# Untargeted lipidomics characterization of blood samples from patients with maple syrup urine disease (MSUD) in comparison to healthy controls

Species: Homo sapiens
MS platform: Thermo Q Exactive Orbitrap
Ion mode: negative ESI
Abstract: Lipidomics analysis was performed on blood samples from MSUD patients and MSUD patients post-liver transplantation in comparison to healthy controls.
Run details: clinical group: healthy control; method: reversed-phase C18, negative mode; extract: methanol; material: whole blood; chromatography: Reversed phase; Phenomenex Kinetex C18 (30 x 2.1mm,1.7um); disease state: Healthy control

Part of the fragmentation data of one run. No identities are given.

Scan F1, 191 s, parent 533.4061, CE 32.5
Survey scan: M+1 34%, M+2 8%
59.0123[100], 74.0718[1], 79.9193[1], 87.8785[1], 135.0599[2], 159.8721[1], 219.0872[10], 233.1678[2], 261.2598[2], 325.9890[2], 387.2751[7], 457.3528[14], 473.3851[57]

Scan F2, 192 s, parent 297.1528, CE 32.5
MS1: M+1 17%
97.0593[1], 117.8929[1], 183.0113[11], 184.8910[1], 297.1529[100]

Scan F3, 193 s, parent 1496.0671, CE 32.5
140.0106[6], 196.0371[3], 205.1950[2], 250.1814[2], 255.2329[66], 255.2596[3], 259.2436[7], 279.2328[28], 281.2483[2], 303.2329[100], 452.2793[9], 525.6143[1], 714.5078[5], 738.5089[31], 1365.0669[2]

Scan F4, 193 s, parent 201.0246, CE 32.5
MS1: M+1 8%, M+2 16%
59.0123[100], 87.0072[8], 113.0598[2], 157.0346[8], 157.0859[3], 159.0139[5], 201.0246[22]

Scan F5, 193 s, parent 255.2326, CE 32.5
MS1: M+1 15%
255.2328[100]

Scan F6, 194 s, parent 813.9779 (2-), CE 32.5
113.0230[47], 126.0547[5], 138.0543[4], 142.0496[10], 143.0331[5], 161.0440[16], 163.2546[4], 166.0029[4], 168.0664[6], 170.0453[4], 179.0545[4], 245.9689[5], 255.2328[4], 272.0777[4], 283.2646[6], 290.0880[100], 291.0908[4], 303.2318[10], 319.5056[4], 367.3597[10], 392.3903[13], 438.1442[22], 572.1837[8], 590.3936[5], 634.6444[5], 648.6325[11], 655.2211[12], 673.2319[64], 674.2301[12], 813.9815[20], 817.2758[11], 835.2869[66], 836.2844[17], 1231.4648[7], 1267.4309[7], 1571.1002[6]

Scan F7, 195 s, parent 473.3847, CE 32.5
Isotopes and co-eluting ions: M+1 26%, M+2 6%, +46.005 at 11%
59.0122[6], 95.1098[6], 165.1515[5], 219.0874[48], 356.8037[6], 387.2729[32], 457.3549[40], 466.3462[6], 473.3863[100]

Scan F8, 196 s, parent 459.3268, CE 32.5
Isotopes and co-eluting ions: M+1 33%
51.0373[5], 119.9794[3], 320.6561[3], 401.4338[3], 459.3272[100]

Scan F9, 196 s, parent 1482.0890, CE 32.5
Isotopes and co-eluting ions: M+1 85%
146.0078[3], 259.2432[8], 303.1996[6], 303.2329[100], 418.2729[4], 436.2849[15], 722.5169[28], 762.5367[3], 919.7670[4], 1015.7238[3]

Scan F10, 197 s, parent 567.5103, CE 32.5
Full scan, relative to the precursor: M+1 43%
52.9824[10], 59.0123[100], 59.9061[12], 102.0093[15], 269.2611[15], 438.8849[14], 507.4901[18]

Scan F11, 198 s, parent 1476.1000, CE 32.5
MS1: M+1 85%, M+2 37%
140.0104[5], 196.0362[3], 255.2330[38], 281.2247[2], 281.2483[100], 452.2797[3], 716.5217[19], 1323.7299[3]

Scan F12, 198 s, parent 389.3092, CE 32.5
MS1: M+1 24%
59.0123[100], 74.0251[1], 118.0864[1], 120.1366[1], 240.8141[1]

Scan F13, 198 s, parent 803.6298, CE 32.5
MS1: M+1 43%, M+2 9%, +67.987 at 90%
59.0122[23], 78.9575[100], 103.0955[4], 168.0421[85], 203.8732[4], 265.1485[5], 279.2319[6], 281.2484[83], 282.2522[50], 415.2021[4], 464.3163[8], 530.3306[4], 649.8990[5], 729.5906[55]

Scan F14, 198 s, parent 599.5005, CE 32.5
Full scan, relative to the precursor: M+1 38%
59.0123[2], 61.9868[100]

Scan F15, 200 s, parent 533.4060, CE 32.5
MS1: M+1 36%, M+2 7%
59.0122[100], 109.1166[1], 146.0586[1], 167.8037[1], 219.0870[13], 312.7476[1], 387.2753[8], 457.3542[13], 473.3159[1], 473.3852[56], 473.4548[2]

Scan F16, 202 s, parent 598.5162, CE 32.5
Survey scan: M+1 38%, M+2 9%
59.0122[9], 61.0165[1], 61.9867[100], 280.2650[3], 538.5224[4]

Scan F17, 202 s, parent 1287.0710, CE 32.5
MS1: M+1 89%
193.0358[4], 196.0357[4], 253.9966[4], 301.3208[4], 303.1997[5], 303.2331[100], 321.0212[3], 331.2612[5], 339.1697[4], 351.2705[4], 397.0747[4], 446.3053[9], 464.3135[15], 465.8750[4], 750.5494[21], 1176.7920[4], 1205.5742[4], 1213.3131[5]

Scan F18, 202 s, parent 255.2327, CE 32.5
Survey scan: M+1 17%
91.5647[1], 255.2328[100]

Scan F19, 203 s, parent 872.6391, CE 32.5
61.9867[10], 78.9574[100], 80.9614[1], 96.9679[3], 122.9838[3], 147.1258[1], 152.9947[2], 168.0420[76], 169.0459[8], 170.0462[2], 224.0686[2], 255.2319[2], 279.2325[10], 281.2486[14], 283.2640[13], 306.2541[2], 307.2643[31], 309.2805[8], 311.2954[5], 335.2964[4], 367.3581[3], 442.9233[1], 476.8877[1], 503.3492[1], 532.8152[1], 536.3616[1], 608.6303[1], 796.6432[2], 797.6526[9], 798.6573[73], 825.0948[1]

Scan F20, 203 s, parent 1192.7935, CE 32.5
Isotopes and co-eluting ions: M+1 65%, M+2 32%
87.0073[13], 89.0228[80], 101.0229[100], 113.0231[41], 119.0337[24], 143.0335[43], 161.0443[74], 179.0551[85], 221.0664[69], 263.0767[14], 482.4576[10], 646.6136[19], 669.1392[12], 808.6640[47], 970.7175[25], 1132.7778[52]

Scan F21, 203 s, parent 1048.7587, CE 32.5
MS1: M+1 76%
78.9574[31], 96.9682[3], 126.9034[1], 152.9946[42], 283.2642[100], 303.2325[19], 325.8714[1], 419.2562[29], 437.2675[12], 439.2267[5], 511.4179[1], 595.1567[1], 614.5866[1], 723.4970[15]

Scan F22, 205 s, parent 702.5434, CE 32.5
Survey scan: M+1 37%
59.0123[90], 78.9576[5], 85.9456[3], 117.1567[3], 140.0113[3], 145.1420[2], 194.0955[2], 235.2065[7], 255.2328[100], 261.2225[4], 283.2642[4], 345.3162[4], 362.3428[4], 363.3292[4], 387.2754[4], 388.2789[3], 388.3578[19], 642.5792[23]

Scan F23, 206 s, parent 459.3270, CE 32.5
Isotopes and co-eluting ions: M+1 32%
51.0353[3], 51.0374[4], 71.9586[2], 76.0565[2], 384.3552[3], 459.3274[100]

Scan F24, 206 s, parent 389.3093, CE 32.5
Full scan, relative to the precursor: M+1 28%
59.0123[100], 91.5622[2], 91.5686[4], 136.2931[1], 171.2258[1]

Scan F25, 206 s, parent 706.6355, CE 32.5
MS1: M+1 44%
59.0123[100], 61.9867[39], 89.0229[15], 93.9941[6], 237.2215[16], 263.2382[15], 313.3831[7], 347.3346[10], 364.3601[16], 365.3394[10], 390.3747[52], 392.3913[9], 406.3683[16], 449.7286[7], 463.0536[8], 646.6163[53]

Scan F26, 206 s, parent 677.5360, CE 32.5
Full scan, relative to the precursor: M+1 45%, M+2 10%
59.0123[100], 68.9941[1], 112.9841[3], 617.5755[2]

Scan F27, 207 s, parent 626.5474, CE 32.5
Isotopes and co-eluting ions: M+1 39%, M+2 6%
59.0123[18], 60.0157[1], 61.9868[100], 239.2387[1], 265.2539[2], 283.2660[1], 308.2958[8], 518.5323[2], 566.5531[10]

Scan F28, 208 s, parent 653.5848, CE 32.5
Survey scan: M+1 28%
59.0122[100], 89.0228[9], 237.2226[1], 293.2857[2], 294.2903[1], 336.3278[4], 337.3300[4], 365.3633[1], 563.5626[1], 593.5715[7]

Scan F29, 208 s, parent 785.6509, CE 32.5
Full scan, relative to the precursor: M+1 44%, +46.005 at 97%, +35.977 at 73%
64.0944[9], 66.9978[9], 78.9575[100], 152.8576[10], 168.0421[79], 178.9916[12], 186.0484[9], 405.2646[12], 642.4317[11], 692.3513[13], 699.5610[16], 785.6523[41]

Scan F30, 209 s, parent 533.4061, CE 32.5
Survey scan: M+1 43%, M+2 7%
59.0123[100], 71.9169[2], 190.1710[3], 219.0871[10], 387.2755[7], 457.3523[12], 473.3846[52]
